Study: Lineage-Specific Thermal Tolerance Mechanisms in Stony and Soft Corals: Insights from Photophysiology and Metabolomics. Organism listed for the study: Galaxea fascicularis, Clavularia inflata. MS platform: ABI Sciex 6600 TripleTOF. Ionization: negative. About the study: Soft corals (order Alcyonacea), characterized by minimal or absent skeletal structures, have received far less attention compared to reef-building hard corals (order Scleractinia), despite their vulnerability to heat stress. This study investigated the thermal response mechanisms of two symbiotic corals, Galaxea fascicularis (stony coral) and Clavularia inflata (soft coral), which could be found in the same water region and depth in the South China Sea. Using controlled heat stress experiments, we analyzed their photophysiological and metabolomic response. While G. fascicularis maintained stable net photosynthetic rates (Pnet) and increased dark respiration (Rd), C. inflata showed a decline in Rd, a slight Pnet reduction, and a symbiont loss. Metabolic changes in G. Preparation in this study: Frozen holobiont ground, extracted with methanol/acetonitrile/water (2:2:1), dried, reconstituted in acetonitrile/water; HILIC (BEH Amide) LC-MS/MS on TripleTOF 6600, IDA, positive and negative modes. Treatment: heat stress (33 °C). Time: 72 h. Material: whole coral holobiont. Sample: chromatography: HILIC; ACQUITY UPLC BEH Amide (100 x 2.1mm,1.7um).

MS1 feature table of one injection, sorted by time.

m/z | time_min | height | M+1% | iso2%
735.436 | 1.33 | 2.0e6 | - | -
881.510 | 1.33 | 1.1e6 | - | -
345.171 | 1.33 | 1.1e6 | - | -
537.489 | 1.33 | 7.8e5 | - | -
582.379 | 1.34 | 6.8e6 | 35 | 32
623.413 | 1.34 | 1.6e6 | - | -
920.649 | 1.34 | 1.3e6 | 46 | -
189.005 | 1.34 | 1.2e6 | - | -
611.411 | 1.34 | 1.1e6 | - | -
609.397 | 1.36 | 9.0e6 | - | -
436.274 | 1.36 | 1.9e6 | - | -
739.456 | 1.36 | 1.7e6 | - | -
953.522 | 1.36 | 1.5e6 | - | -
679.386 | 1.36 | 7.1e5 | - | -
775.546 | 1.36 | 6.6e5 | - | -
150.992 | 1.36 | 6.3e5 | - | -
525.238 | 1.37 | 5.8e6 | 24 | -
747.518 | 1.37 | 2.1e6 | - | -
589.407 | 1.37 | 1.2e6 | - | -
86.001 | 1.37 | 1.0e6 | - | -
413.291 | 1.37 | 9.9e5 | - | -
880.618 | 1.37 | 9.7e5 | - | -
141.092 | 1.37 | 9.0e5 | - | -
122.025 | 1.37 | 7.3e5 | - | -
207.103 | 1.37 | 7.3e5 | - | -
434.258 | 1.37 | 5.5e5 | - | -
547.269 | 1.38 | 8.0e5 | - | -
200.986 | 1.38 | 6.3e5 | - | -
749.533 | 1.39 | 1.1e6 | - | -
73.029 | 1.39 | 6.1e5 | - | -
266.053 | 1.39 | 5.0e5 | - | -
315.197 | 1.40 | 1.0e7 | 20 | -
229.181 | 1.40 | 8.4e6 | 16 | -
271.207 | 1.40 | 3.8e6 | 22 | -
863.491 | 1.40 | 2.1e6 | 47 | -
290.184 | 1.40 | 9.9e5 | - | -
132.020 | 1.40 | 9.6e5 | - | -
568.363 | 1.40 | 5.7e5 | - | -
533.389 | 1.41 | 1.8e6 | - | -
177.092 | 1.41 | 1.6e6 | - | -
